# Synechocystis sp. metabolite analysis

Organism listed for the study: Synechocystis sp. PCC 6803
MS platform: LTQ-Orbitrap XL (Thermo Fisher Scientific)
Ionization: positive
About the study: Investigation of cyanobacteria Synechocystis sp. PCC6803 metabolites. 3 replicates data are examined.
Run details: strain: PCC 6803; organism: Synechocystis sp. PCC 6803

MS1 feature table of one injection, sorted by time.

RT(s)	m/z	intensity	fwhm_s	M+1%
1430	554.1221	1.6e5	15	-
1430	1225.6450	1.5e5	11	99
1430	1430.0293	1.3e5	7	-
1430	632.1325	1.2e5	18	63
1430	613.6608	1.1e5	16	-
1430	275.5672	1.1e5	16	-
1430	637.0796	1.0e5	14	56
1430	307.5701	1.0e5	11	51
1430	1247.7946	1.0e5	13	199
1430	318.0676	9.0e4	24	-
1430	1531.3875	8.6e4	13	130
1430	625.1379	8.1e4	13	-
1430	948.7140	7.8e4	16	113
1430	952.2079	7.6e4	16	-
1430	1361.7623	7.4e4	514	-
1430	152.5843	7.4e4	18	-
1430	931.7279	7.3e4	16	-
1430	1251.2916	7.3e4	15	-
1430	326.5582	7.2e4	20	-
1430	711.1261	7.1e4	16	-
1430	651.1063	6.9e4	20	-
1430	1291.2576	6.8e4	22	-
1430	607.5796	6.7e4	14	-
1430	1252.2684	5.9e4	15	109
1430	1430.3635	5.7e4	11	143
1430	1222.7760	5.7e4	11	84
1430	818.4121	5.6e4	46	-
1430	339.0593	5.5e4	13	-
1430	810.3850	5.4e4	82	-
1430	1243.9498	5.2e4	11	-
1430	1542.3742	5.0e4	13	117
1430	1279.2310	5.0e4	22	-
1430	269.5615	4.9e4	11	-
1430	1837.4624	4.9e4	18	152
1430	738.1021	4.8e4	28	-
1430	198.8102	4.8e4	18	-
1430	296.1241	4.8e4	13	-
1430	963.1994	4.7e4	18	-
1430	826.2039	4.7e4	9	-
1430	194.1175	4.4e4	364	-
1430	581.1240	4.1e4	13	-
1430	1244.2847	4.1e4	13	-
1430	269.5670	3.7e4	15	-
1430	538.1990	3.4e4	42	-
1430	1258.2822	3.3e4	15	151
1432	484.1165	2.0e5	20	-
1432	307.0491	1.3e5	18	42
1432	307.5666	1.1e5	15	47
1432	307.0446	1.1e5	16	33
1432	355.0738	9.9e4	16	-
1432	217.7068	9.4e4	30	-
1432	307.0326	8.5e4	13	-
1432	613.2086	7.8e4	18	-
1432	1221.2445	7.4e4	21	-
1432	335.0407	7.0e4	22	-
1432	614.2808	6.9e4	18	-
1432	817.5440	6.8e4	11	-
1432	565.1623	6.5e4	190	-
1432	307.7088	4.3e4	15	-
1432	599.1679	4.1e4	85	-
1432	1422.5671	3.7e4	16	228
1432	339.0613	3.3e4	18	-
1432	235.1694	3.2e4	81	-
1433	307.0466	1.0e5	20	34
1433	613.1919	8.7e4	15	-
1433	307.1325	8.4e4	9	50
1433	333.0449	7.1e4	18	-
1433	307.0344	6.9e4	20	-
1433	1161.2395	5.3e4	16	-
1433	311.5437	4.8e4	22	-
1435	930.7278	2.3e5	16	-
1435	307.1022	1.4e5	28	-
1435	679.1050	1.3e5	41	-
1435	666.0708	1.3e5	24	-
1435	941.2172	1.2e5	20	106
1435	1127.4821	1.1e5	15	82
1435	613.1334	1.0e5	15	-
1435	931.2274	1.0e5	18	-
1435	409.1386	8.3e4	20	-
1435	1249.2939	7.6e4	18	-
1435	952.7100	6.6e4	16	-
1435	484.0949	6.4e4	20	-
1435	175.1233	6.1e4	6	-
1435	955.7052	4.6e4	17	-
1435	327.0543	3.9e4	13	-
1435	613.2128	3.5e4	15	-
1435	638.1411	3.2e4	18	-
1437	205.0730	2.2e5	20	-
1437	371.6043	2.0e5	20	-
1437	944.7138	1.9e5	20	73
1437	787.2709	1.6e5	11	24
1437	197.1009	1.4e5	17	-
1437	1269.2754	1.4e5	20	60
1437	176.1160	1.0e5	17	-
1437	809.2526	6.9e4	9	-
1437	617.1781	5.3e4	75	-
1437	846.4348	4.6e4	400	-
1437	243.0328	4.5e4	24	-
1437	261.1307	4.5e4	416	-
1437	307.0235	4.4e4	22	-
1437	191.1026	4.2e4	11	-
1439	249.0634	2.2e5	37	-
1439	1276.2687	1.1e5	23	-
1439	665.5972	8.4e4	22	60
1439	1619.8226	8.3e4	161	103
1439	175.1222	7.5e4	15	-
1439	175.1152	6.7e4	18	-
1439	874.9462	4.9e4	239	-
1439	838.9254	4.5e4	60	-
1439	616.4068	3.2e4	35	-
1441	638.6378	1.1e5	25	55
1441	810.9479	4.4e4	84	-
1441	372.1061	4.1e4	32	-
1441	266.1056	3.9e4	11	-
1441	890.9387	3.7e4	22	-
1441	879.4488	3.4e4	51	-
1443	260.0529	1.2e5	25	-
1443	307.1086	8.8e4	15	-
1443	307.0612	8.7e4	9	-
1443	298.0868	5.6e4	31	-
1443	845.9331	5.2e4	49	-
1443	444.0669	4.7e4	16	-
1443	810.3724	4.5e4	22	-
1443	323.0862	3.5e4	16	-
1443	411.7047	3.4e4	24	-
1444	1277.2723	6.8e4	20	-
1446	1298.2508	5.2e4	21	71
1446	718.0356	4.5e4	24	-
1446	219.0828	3.7e4	15	-
1446	829.8912	3.5e4	82	-
1446	680.1090	3.2e4	27	-
1448	708.0804	1.2e5	22	21
1448	633.1251	6.7e4	20	-
1448	1141.9697	6.4e4	24	102
1448	932.2977	3.9e4	17	-
1448	614.1494	3.7e4	11	-
1451	359.5213	2.3e5	25	-
1451	247.5811	1.1e5	28	22
1451	307.0663	6.7e4	23	-
1451	542.0683	5.6e4	32	-
1451	351.5351	5.2e4	26	-
1451	360.0229	4.6e4	31	-
1451	160.5794	4.2e4	23	-
1454	342.1270	2.0e5	17	-
1454	262.1397	1.8e5	21	-
1454	605.1549	9.1e4	66	-
1454	359.0173	7.2e4	25	-
1454	364.1090	5.2e4	16	-
1454	161.0748	4.6e4	21	-
1454	494.1551	3.8e4	34	-
1454	199.0631	3.4e4	16	-
1454	338.1014	3.2e4	16	-
1456	335.5938	8.4e4	24	-
1456	169.5544	5.3e4	19	-
1456	160.5729	4.4e4	23	-
1459	203.0532	5.4e4	33	-
1459	535.2703	3.6e4	27	-
1459	187.5358	3.5e4	23	-
1462	810.2235	6.6e4	19	-
1462	191.0767	5.6e4	27	-
1462	235.1856	4.6e4	71	-
1462	759.2649	3.8e4	19	-
1462	635.2267	3.8e4	16	-
1464	754.1944	3.6e4	25	-
1467	227.0679	4.8e4	30	-
1470	267.1318	1.3e5	20	27
1470	1141.6581	1.0e5	115	-
1470	1080.8861	8.3e4	228	-
1470	810.4469	5.3e4	132	-
1470	1123.6265	3.3e4	34	-
1472	615.4037	6.2e4	733	-
1472	609.1279	5.7e4	32	-
1472	786.1646	4.9e4	71	31
1475	1126.0441	3.4e4	27	-
1475	235.1689	3.3e4	47	-
1475	420.0413	3.2e4	83	-
1478	305.5692	6.0e4	30	-
1478	1142.6579	3.1e4	118	-
1481	257.1623	6.1e4	100	-
1487	1105.4522	1.2e5	18	48
1487	231.6133	1.0e5	21	17
1487	322.0612	4.6e4	22	-
1497	1109.6624	5.5e4	385	-
1497	628.2559	4.1e4	16	-
1500	833.3993	5.4e4	254	-
1500	350.5991	5.2e4	26	-
1509	226.9515	1.0e5	166	-
1509	415.6991	5.2e4	44	-
1513	570.3249	6.3e4	372	-
1513	1081.5539	3.2e4	76	-
1516	173.0784	1.0e5	114	-
1516	559.0336	9.6e4	87	-
1516	235.1759	4.4e4	26	-
1516	581.0156	4.2e4	77	-
1516	866.3904	3.9e4	52	-
1516	554.0783	3.5e4	61	-
1519	1110.6659	4.2e4	377	-
1522	832.3966	1.2e5	330	-
1522	216.6137	4.9e4	26	-
1526	442.1040	1.1e5	29	37
